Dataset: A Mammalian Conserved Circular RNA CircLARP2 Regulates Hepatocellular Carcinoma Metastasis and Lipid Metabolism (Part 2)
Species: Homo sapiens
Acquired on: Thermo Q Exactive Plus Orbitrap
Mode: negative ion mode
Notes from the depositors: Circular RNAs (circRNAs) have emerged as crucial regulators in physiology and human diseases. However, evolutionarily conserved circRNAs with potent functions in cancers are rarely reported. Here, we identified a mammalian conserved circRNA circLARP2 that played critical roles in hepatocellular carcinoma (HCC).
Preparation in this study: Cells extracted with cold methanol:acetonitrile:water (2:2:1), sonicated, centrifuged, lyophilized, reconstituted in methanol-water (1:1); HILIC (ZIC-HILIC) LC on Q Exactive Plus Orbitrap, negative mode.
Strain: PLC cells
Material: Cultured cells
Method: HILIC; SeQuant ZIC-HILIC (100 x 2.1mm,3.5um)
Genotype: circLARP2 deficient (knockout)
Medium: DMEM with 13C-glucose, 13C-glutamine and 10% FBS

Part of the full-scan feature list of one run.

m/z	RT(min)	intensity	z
116.921	11.56	1.2e6	-
465.304	11.69	2.1e6	1
102.932	11.81	1.2e6	-
102.932	11.85	1.1e6	-
116.921	11.85	1.1e6	-
860.848	11.92	1.4e6	-
714.844	11.92	1.1e6	-
102.957	12.00	1.5e6	-
646.856	12.01	1.4e6	-
129.976	12.01	1.2e6	-
102.932	12.01	1.1e6	-
792.860	12.16	2.4e6	-
112.985	12.16	2.5e7	-
248.960	12.26	2.3e7	1
316.948	12.26	1.9e7	1
384.935	12.26	1.2e7	1
452.923	12.26	1.2e7	1
520.910	12.26	1.0e7	1
588.897	12.26	8.4e6	1
180.973	12.26	8.1e6	1
656.885	12.26	4.6e6	-
724.873	12.26	3.1e6	1
306.919	12.26	3.0e6	-
238.931	12.26	2.6e6	1
442.894	12.26	1.9e6	-
578.869	12.26	1.9e6	-
510.881	12.26	1.9e6	1
374.906	12.26	1.9e6	-
102.957	12.26	1.3e6	-
129.976	12.26	1.2e6	-
102.932	12.40	1.1e6	-
886.545	12.70	5.6e6	-
888.551	12.70	1.8e6	1
884.538	12.70	1.5e6	1
887.548	12.75	2.7e6	-
883.535	12.81	2.7e6	-
857.519	12.81	1.5e6	-
860.529	12.84	2.0e6	1
870.562	12.84	1.2e6	1
903.611	13.56	1.7e6	-
159.894	13.56	1.6e6	-
156.895	13.56	1.5e6	-
160.892	13.58	1.6e6	-
116.921	13.58	1.3e6	-
162.893	13.59	2.4e6	-
893.577	13.59	3.0e6	-
181.054	13.61	9.1e6	-
197.049	13.61	2.3e6	1
195.033	13.61	1.9e6	1
102.932	13.61	1.5e6	1
173.909	13.61	1.1e6	-
887.557	13.61	5.7e6	-
116.928	13.61	2.9e6	-
176.909	13.61	1.6e6	-
174.908	13.61	1.1e6	-
885.551	13.63	1.1e7	1
888.561	13.63	9.5e6	1
898.594	13.63	5.5e6	1
897.591	13.63	5.4e6	-
895.584	13.63	4.4e6	-
896.587	13.63	4.2e6	-
902.607	13.63	3.4e6	-
894.581	13.63	2.6e6	-
904.614	13.63	1.5e6	-
953.538	13.63	1.4e6	1
865.564	13.63	1.3e6	-
866.568	13.63	1.2e6	-
861.551	13.63	1.2e6	1
956.548	13.63	1.1e6	1
864.561	13.64	2.6e6	-
112.986	13.66	2.2e7	1
588.898	13.67	3.4e6	1
656.885	13.67	1.5e6	1
452.923	13.68	5.6e6	1
520.910	13.68	4.2e6	1
384.935	13.69	6.2e6	1
248.960	13.70	1.5e7	-
316.948	13.70	1.2e7	-
180.973	13.70	5.6e6	1
109.052	13.71	1.1e6	1
217.952	13.71	2.0e6	-
245.984	13.71	1.4e6	-
173.962	13.71	1.3e6	-
294.953	13.74	4.0e6	1
362.941	13.74	3.4e6	1
398.886	13.74	1.5e6	1
464.878	13.74	1.1e6	-
226.966	13.74	7.8e6	-
396.891	13.74	4.7e6	-
328.904	13.74	4.4e6	1
228.963	13.74	1.1e6	-
158.978	13.75	2.3e7	1
114.989	13.75	4.4e6	1
260.916	13.75	2.8e6	-
159.979	13.75	2.7e6	1
130.983	13.75	1.7e6	1
442.884	13.75	1.6e6	1
144.999	13.75	1.5e6	1
476.834	13.75	1.1e6	1
146.923	13.76	8.2e6	1
